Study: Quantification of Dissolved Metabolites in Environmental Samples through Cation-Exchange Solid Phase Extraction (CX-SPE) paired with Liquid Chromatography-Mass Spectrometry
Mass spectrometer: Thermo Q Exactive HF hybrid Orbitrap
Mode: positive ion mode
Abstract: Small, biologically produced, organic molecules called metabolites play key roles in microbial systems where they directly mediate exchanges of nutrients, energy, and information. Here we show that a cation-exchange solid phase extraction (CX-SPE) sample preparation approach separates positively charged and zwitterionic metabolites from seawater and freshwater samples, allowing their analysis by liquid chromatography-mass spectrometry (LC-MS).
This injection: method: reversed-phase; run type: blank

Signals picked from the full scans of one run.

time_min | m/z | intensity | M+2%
0.62 | 196.017 | 1.7e5 | -
0.62 | 128.107 | 1.6e5 | -
0.63 | 165.983 | 5.3e5 | -
0.63 | 148.028 | 5.3e5 | -
0.63 | 230.085 | 3.9e5 | -
0.63 | 210.058 | 3.3e5 | -
0.63 | 163.133 | 2.5e5 | -
0.63 | 186.185 | 1.6e5 | -
0.63 | 215.980 | 2.7e5 | -
0.63 | 183.975 | 1.4e5 | -
0.63 | 224.920 | 1.2e5 | -
0.64 | 176.972 | 4.7e5 | -
0.64 | 131.534 | 4.7e5 | -
0.64 | 141.984 | 3.8e5 | -
0.64 | 111.522 | 3.8e5 | -
0.64 | 232.990 | 3.4e5 | -
0.64 | 148.977 | 3.2e5 | -
0.64 | 100.510 | 3.1e5 | -
0.64 | 174.957 | 2.7e5 | -
0.64 | 136.062 | 2.5e5 | -
0.64 | 181.988 | 2.1e5 | -
0.64 | 252.924 | 3.5e5 | -
0.64 | 259.148 | 3.3e5 | -
0.64 | 298.886 | 3.2e5 | -
0.64 | 332.908 | 2.9e5 | -
0.64 | 224.929 | 2.3e5 | -
0.64 | 246.902 | 2.3e5 | -
0.64 | 410.878 | 2.3e5 | -
0.64 | 327.952 | 2.2e5 | -
0.64 | 250.929 | 1.9e5 | -
0.64 | 274.897 | 1.8e5 | -
0.64 | 203.007 | 1.8e5 | -
0.64 | 410.869 | 1.6e5 | -
0.64 | 262.898 | 1.4e5 | -
0.64 | 396.863 | 1.3e5 | -
0.64 | 222.934 | 1.3e5 | -
0.64 | 284.879 | 1.1e5 | -
0.64 | 326.868 | 1.0e5 | -
0.64 | 204.913 | 9.0e4 | -
0.65 | 258.902 | 5.7e5 | -
0.65 | 348.878 | 3.3e5 | -
0.65 | 246.911 | 3.2e5 | -
0.65 | 142.967 | 3.1e5 | -
0.65 | 274.906 | 3.1e5 | -
0.65 | 126.944 | 3.0e5 | -
0.65 | 230.907 | 2.9e5 | -
0.65 | 219.985 | 2.4e5 | -
0.65 | 424.884 | 2.3e5 | -
0.65 | 256.906 | 2.3e5 | -
0.65 | 272.910 | 2.0e5 | -
0.65 | 274.925 | 1.9e5 | -
0.65 | 186.912 | 1.9e5 | -
0.65 | 197.981 | 1.8e5 | -
0.65 | 334.872 | 1.8e5 | -
0.65 | 236.928 | 1.6e5 | -
0.65 | 234.933 | 1.5e5 | -
0.65 | 186.965 | 1.5e5 | -
0.65 | 141.955 | 1.5e5 | -
0.65 | 350.875 | 1.4e5 | -
0.65 | 262.928 | 1.4e5 | -
0.65 | 316.861 | 1.3e5 | -
0.65 | 298.895 | 1.3e5 | -
0.65 | 356.844 | 1.2e5 | -
0.65 | 261.011 | 1.2e5 | -
0.65 | 262.907 | 1.2e5 | -
0.65 | 278.923 | 1.0e5 | -
0.65 | 248.926 | 9.8e4 | -
0.66 | 128.019 | 5.7e5 | -
0.66 | 184.949 | 5.1e5 | -
0.66 | 152.036 | 3.9e5 | -
0.66 | 110.009 | 3.1e5 | -
0.66 | 272.871 | 2.8e5 | -
0.66 | 276.921 | 2.8e5 | -
0.66 | 238.977 | 2.3e5 | -
0.66 | 302.920 | 2.3e5 | -
0.66 | 358.907 | 2.2e5 | -
0.66 | 192.062 | 2.1e5 | -
0.66 | 304.916 | 2.1e5 | -
0.66 | 172.928 | 1.9e5 | -
0.66 | 274.868 | 1.7e5 | -
0.66 | 222.889 | 1.7e5 | -
0.66 | 340.859 | 1.6e5 | -
0.66 | 317.930 | 1.6e5 | -
0.66 | 208.891 | 1.5e5 | -
0.66 | 217.989 | 1.5e5 | -
0.66 | 284.897 | 1.4e5 | -
0.66 | 224.936 | 1.3e5 | -
0.66 | 326.889 | 1.3e5 | -
0.66 | 264.929 | 1.2e5 | -
0.66 | 318.914 | 1.2e5 | -
0.66 | 416.866 | 1.1e5 | -
0.66 | 244.871 | 1.1e5 | -
0.66 | 406.837 | 1.1e5 | -
0.66 | 180.904 | 1.1e5 | -
0.66 | 253.910 | 9.9e4 | -
0.66 | 356.900 | 8.3e4 | -
0.66 | 204.957 | 4.6e5 | -
0.66 | 428.904 | 3.7e5 | -
0.66 | 350.888 | 3.4e5 | -
0.66 | 284.910 | 3.4e5 | -
0.66 | 277.098 | 3.3e5 | -
0.66 | 340.932 | 3.2e5 | -
0.66 | 284.901 | 3.0e5 | -
0.66 | 206.931 | 2.9e5 | -
0.66 | 232.908 | 2.8e5 | -
0.66 | 232.917 | 2.4e5 | -
0.66 | 206.894 | 2.4e5 | -
0.66 | 278.893 | 2.3e5 | -
0.66 | 300.905 | 2.2e5 | -
0.66 | 354.894 | 2.1e5 | -
0.66 | 298.904 | 2.0e5 | -
0.66 | 232.897 | 1.8e5 | -
0.66 | 408.919 | 1.8e5 | -
0.66 | 262.916 | 1.7e5 | -
0.66 | 222.879 | 1.7e5 | -
0.66 | 486.863 | 1.6e5 | -
0.66 | 410.856 | 1.6e5 | -
0.66 | 251.953 | 1.4e5 | -
0.66 | 274.881 | 1.3e5 | -
0.66 | 344.908 | 1.2e5 | -
0.66 | 169.046 | 1.2e5 | -
0.66 | 408.846 | 1.0e5 | -
0.66 | 196.941 | 9.8e4 | -
0.66 | 267.978 | 9.2e4 | -
0.66 | 96.922 | 8.8e4 | -
0.66 | 211.960 | 8.6e4 | -
0.66 | 286.938 | 8.3e4 | -
0.67 | 420.885 | 4.8e5 | -
0.67 | 157.047 | 4.7e5 | -
0.67 | 143.997 | 4.7e5 | -
0.67 | 336.927 | 4.4e5 | -
0.67 | 144.063 | 4.3e5 | -
0.67 | 268.940 | 4.2e5 | -
0.67 | 252.046 | 4.0e5 | -
0.67 | 193.974 | 3.4e5 | -
0.67 | 334.932 | 2.5e5 | -
0.67 | 496.892 | 2.3e5 | -
0.67 | 140.068 | 2.2e5 | -
0.67 | 300.896 | 2.2e5 | -
0.67 | 152.947 | 2.1e5 | -
0.67 | 266.944 | 2.0e5 | -
0.67 | 306.937 | 2.0e5 | -
0.67 | 376.920 | 1.9e5 | -
0.67 | 319.940 | 1.9e5 | -
0.67 | 306.894 | 1.5e5 | -
0.67 | 240.945 | 1.5e5 | -
0.67 | 444.908 | 1.4e5 | -
0.67 | 304.895 | 1.3e5 | -
0.67 | 304.059 | 1.2e5 | -
0.67 | 124.898 | 1.2e5 | -
0.67 | 250.051 | 1.1e5 | -
0.67 | 445.133 | 5.7e5 | -
0.67 | 185.042 | 4.0e5 | -
0.67 | 126.895 | 1.4e5 | -
0.67 | 511.111 | 1.2e5 | -
0.68 | 505.836 | 5.5e5 | -
0.68 | 430.887 | 5.3e5 | -
0.68 | 250.935 | 2.7e5 | -
0.68 | 249.908 | 1.8e5 | -
0.68 | 361.898 | 1.5e5 | -
0.68 | 210.964 | 1.4e5 | -
0.68 | 566.862 | 1.3e5 | -
0.68 | 254.915 | 1.3e5 | -
0.68 | 291.909 | 1.2e5 | -
0.68 | 222.940 | 1.1e5 | -
0.68 | 248.939 | 9.6e4 | -
0.68 | 581.842 | 5.3e5 | -
0.68 | 455.885 | 4.5e5 | -
0.68 | 283.935 | 4.4e5 | -
0.68 | 314.918 | 4.2e5 | -
0.68 | 312.903 | 3.4e5 | -
0.68 | 152.029 | 3.3e5 | -
0.68 | 201.976 | 3.3e5 | -
0.68 | 353.920 | 3.2e5 | -
0.68 | 666.820 | 3.2e5 | -
0.68 | 223.960 | 3.2e5 | -
0.68 | 425.895 | 3.2e5 | -
0.68 | 453.890 | 3.0e5 | -
0.68 | 168.025 | 2.9e5 | -
0.68 | 257.935 | 2.7e5 | -
0.68 | 196.961 | 2.6e5 | -
0.68 | 258.989 | 2.5e5 | -
0.68 | 751.798 | 2.4e5 | -
0.68 | 538.868 | 2.4e5 | -
0.68 | 334.885 | 2.3e5 | -
0.68 | 340.905 | 2.2e5 | -
0.68 | 227.926 | 2.2e5 | -
0.68 | 425.882 | 2.2e5 | -
0.68 | 268.943 | 2.2e5 | -
0.68 | 438.898 | 1.9e5 | -
0.68 | 358.887 | 1.9e5 | -
0.68 | 428.944 | 1.9e5 | -
0.68 | 410.903 | 1.8e5 | -
0.68 | 427.861 | 1.8e5 | -
0.68 | 510.861 | 1.8e5 | -
0.68 | 335.913 | 1.6e5 | -
0.68 | 512.839 | 1.5e5 | -
0.68 | 240.948 | 1.5e5 | -
0.68 | 376.887 | 1.4e5 | -
0.68 | 257.906 | 1.4e5 | -
